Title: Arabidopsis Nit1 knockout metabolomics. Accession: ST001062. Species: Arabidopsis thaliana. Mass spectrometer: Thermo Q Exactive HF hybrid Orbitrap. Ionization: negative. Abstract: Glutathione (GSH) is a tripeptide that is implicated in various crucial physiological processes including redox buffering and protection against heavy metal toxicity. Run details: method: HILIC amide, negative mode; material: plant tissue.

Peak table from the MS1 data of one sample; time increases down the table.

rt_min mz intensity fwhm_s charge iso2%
1.34 433.1504 2.8e5 1 - -
1.34 121.0283 2.6e5 3 - -
1.35 187.0969 4.2e6 2 1 -
1.35 448.0864 2.8e6 2 - -
1.35 243.0538 1.1e6 2 - -
1.35 68.9944 8.3e5 3 - -
1.35 198.0555 8.0e5 2 1 -
1.35 376.1767 7.1e5 1 - -
1.35 234.0770 6.2e5 2 - -
1.35 216.0664 5.9e5 1 1 -
1.35 289.0204 5.8e5 2 - -
1.35 303.0751 3.8e5 1 - -
1.35 125.0345 3.7e5 1 - -
1.35 199.0970 3.6e5 2 - -
1.35 320.0777 3.5e5 2 - -
1.35 126.0185 2.9e5 2 - -
1.35 241.1080 2.7e5 2 - -
1.35 315.0295 4.0e6 2 - -
1.35 285.0188 3.9e6 1 - -
1.35 88.9690 2.8e6 2 - -
1.35 279.0908 2.8e6 2 1 -
1.35 138.0550 2.7e6 2 - -
1.35 115.0753 1.4e6 1 - -
1.35 173.0811 8.7e5 2 - -
1.35 182.0451 5.6e5 2 - -
1.35 139.0059 5.2e5 2 - -
1.35 155.0340 4.9e5 2 - -
1.35 190.0538 4.5e5 2 - -
1.35 465.0443 2.5e5 1 - -
1.36 84.9499 3.5e6 2 - -
1.36 177.0397 2.0e6 2 - -
1.36 285.9786 1.7e6 1 - -
1.36 159.0654 1.2e6 2 - -
1.36 433.0568 1.2e6 1 - -
1.36 99.0074 1.0e6 2 - -
1.36 281.1065 7.6e5 2 - -
1.36 240.0190 6.5e5 1 - -
1.36 112.9981 4.7e5 1 - -
1.36 154.9976 4.2e5 2 - -
1.36 166.0501 4.2e5 2 - -
1.36 116.0493 3.8e5 2 - -
1.36 419.0416 3.4e5 3 - -
1.36 156.0293 3.2e5 2 - -
1.36 215.0921 3.0e5 2 - -
1.36 125.0233 3.0e5 2 - -
1.36 449.1457 3.0e5 1 - -
1.36 96.9588 2.8e5 2 - -
1.36 113.0232 2.6e5 2 - -
1.37 173.0083 4.2e6 2 1 -
1.37 200.0195 3.5e6 2 - -
1.37 389.1245 2.6e6 1 1 -
1.37 117.0181 2.1e6 2 - -
1.37 187.0241 1.6e6 2 - -
1.37 237.9937 1.6e6 2 - -
1.37 429.1040 1.5e6 1 - -
1.37 207.0116 1.5e6 1 - -
1.37 388.0443 1.4e6 2 - -
1.37 288.9994 1.3e6 2 - -
1.37 342.0563 1.3e6 2 - -
1.37 210.0082 1.2e6 1 - -
1.37 419.1351 1.2e6 2 1 -
1.37 297.1377 1.1e6 2 - -
1.37 313.0567 9.9e5 1 - -
1.37 72.9918 9.6e5 2 - -
1.37 263.0894 9.6e5 1 - -
1.37 383.0986 9.5e5 1 - -
1.37 185.0271 9.0e5 2 - -
1.37 314.0131 9.0e5 2 - -
1.37 157.0133 8.7e5 2 - -
1.37 145.0132 7.6e5 3 1 -
1.37 142.9975 6.0e5 2 - -
1.37 111.0076 5.9e5 2 - -
1.37 253.0466 4.6e5 2 - -
1.37 112.9867 4.2e5 2 - -
1.37 256.0463 3.1e5 1 - -
1.37 217.0615 2.8e5 2 - -
1.37 84.0078 2.6e5 4 - -
1.38 367.0784 4.2e6 2 1 -
1.38 95.0238 1.0e6 2 - -
1.38 419.0754 7.8e5 2 - -
1.38 172.0971 7.7e5 2 - -
1.38 446.0943 7.3e5 2 - -
1.38 373.0204 4.0e5 2 - -
1.38 211.9875 3.7e6 2 - -
1.38 245.0302 2.2e6 2 1 -
1.38 207.0506 2.0e6 2 - -
1.38 274.9838 1.0e6 2 - -
1.38 132.8667 9.7e5 2 - -
1.38 257.0667 8.1e5 2 - -
1.38 100.9324 6.3e5 1 - -
1.38 143.0339 5.3e5 2 - -
1.38 213.9833 5.1e5 2 - -
1.38 197.0216 4.6e5 2 - -
1.38 179.0454 4.3e5 1 - -
1.38 382.1291 4.0e5 1 - -
1.38 251.0408 3.0e5 2 - -
1.38 317.0627 2.9e5 1 - -
1.38 445.1143 2.7e5 1 - -
1.38 294.0470 2.5e5 2 - -
1.39 128.9818 2.8e6 3 1 -
1.39 743.4880 2.1e6 4 1 -
1.39 308.0624 1.5e6 2 - -
1.39 745.5031 9.5e5 4 1 -
1.39 308.0261 9.3e5 3 - -
1.39 281.0434 9.1e5 2 - -
1.39 144.0292 5.3e5 4 - -
1.39 190.0615 4.4e5 1 - -
1.39 654.1688 4.2e5 4 1 11
1.39 749.5350 3.8e5 5 1 -
1.39 204.0509 3.5e5 3 - -
1.39 403.0462 3.5e5 2 - -
1.39 747.5185 3.3e5 4 - -
1.39 283.0403 3.1e5 1 - -
1.39 100.9868 2.6e5 3 - -
1.39 187.9412 2.5e5 17 - -
1.41 161.0446 6.8e5 4 - -
1.41 65.6861 3.3e5 3 - -
1.41 741.4729 1.7e6 4 1 -
1.41 111.0076 1.1e6 2 1 -
1.41 418.0994 6.1e5 3 1 -
1.41 281.0070 5.1e5 4 1 32
1.41 295.0823 3.3e5 3 1 -
1.42 254.9816 2.6e6 5 1 4
1.42 101.0232 1.8e6 3 1 -
1.42 100.9324 1.2e6 3 - -
1.42 320.0624 9.8e5 4 - -
1.42 73.0282 8.0e5 2 - -
1.42 415.0490 4.0e5 3 1 -
1.42 401.1091 3.2e5 3 1 -
1.42 87.0075 2.7e5 3 - -
1.42 98.0235 2.6e5 1 - -
1.42 197.0449 2.4e5 4 - -
1.43 293.0435 8.8e5 3 - -
1.43 352.0532 4.4e5 3 1 11
1.43 391.0804 3.5e5 3 1 34
1.43 295.0404 3.2e5 3 1 -
1.44 719.4884 4.5e5 5 1 20
1.44 231.0145 2.8e5 2 - -
1.44 388.0301 2.8e5 3 1 46
1.45 142.9976 3.0e6 3 1 1
1.45 173.0083 2.5e6 3 1 1
1.45 277.1228 1.5e6 3 1 4
1.45 98.0235 1.3e6 2 1 -
1.45 313.0997 9.5e5 3 1 33
1.45 340.1185 8.2e5 3 1 4
1.45 165.0219 7.7e5 3 1 4
1.45 99.0075 7.1e5 2 1 -
1.45 112.9868 5.3e5 3 1 -
1.45 251.9916 5.0e5 3 1 33
1.45 216.0146 4.2e5 3 1 -
1.45 279.0107 3.7e5 3 1 -
1.45 236.0046 3.7e5 5 - -
1.46 239.0308 1.0e6 3 1 -
1.46 113.0232 4.2e5 2 1 -
1.46 157.0497 3.2e5 7 1 -
1.46 302.0268 3.0e5 3 - -
1.47 116.9274 7.0e5 14 - -
1.49 144.9224 8.5e5 12 1 -
1.49 115.9195 8.2e5 11 - -
1.49 113.0232 5.1e5 2 1 -
1.49 61.9870 3.5e6 3 - -
1.49 100.9324 2.7e6 12 - -
1.49 101.9325 3.0e5 5 1 -
1.50 111.0440 3.4e6 3 1 -
1.52 178.0358 2.0e6 3 1 9
1.52 126.9518 3.8e5 3 - -
1.52 257.8192 3.7e5 12 - -
1.52 138.0550 2.9e5 5 1 -
1.53 61.9870 3.5e6 2 - -
1.53 128.0342 2.4e6 42 - -
1.53 195.8103 7.7e5 28 1 -
1.53 84.9499 5.8e5 3 - -
1.53 199.8044 4.6e5 28 - -
1.53 208.9854 4.6e5 12 - -
1.53 165.0184 4.0e5 5 1 -
1.53 224.9530 3.9e5 4 - -
1.53 134.8935 2.8e5 12 - -
1.54 144.0444 8.1e5 3 1 -
1.54 173.0811 3.8e5 6 1 -
1.54 255.8222 3.8e5 11 - -
1.54 61.9870 3.2e6 2 - -
1.54 137.0233 9.0e5 5 1 -
1.54 173.0196 7.3e5 4 1 -
1.54 143.0339 5.4e5 2 1 -
1.54 210.0082 3.7e5 4 1 13
1.55 99.0439 8.5e5 2 1 -
1.56 84.9499 6.7e5 2 - -
1.57 61.9870 3.0e6 2 - -
1.57 139.0502 1.0e6 2 1 -
1.57 145.0496 6.4e5 2 1 -
1.58 61.9870 3.3e6 2 - -
1.58 82.9528 2.2e6 6 - -
1.58 161.0446 1.2e6 3 1 -
1.58 197.0216 5.2e5 3 1 30
1.60 61.9870 2.9e6 3 - -
1.60 164.0200 3.0e5 3 - -
1.61 72.9918 6.7e5 2 - -
1.61 128.9584 2.8e5 5 - -
1.62 205.0349 1.0e6 9 1 -
1.62 197.8074 9.4e5 28 - -
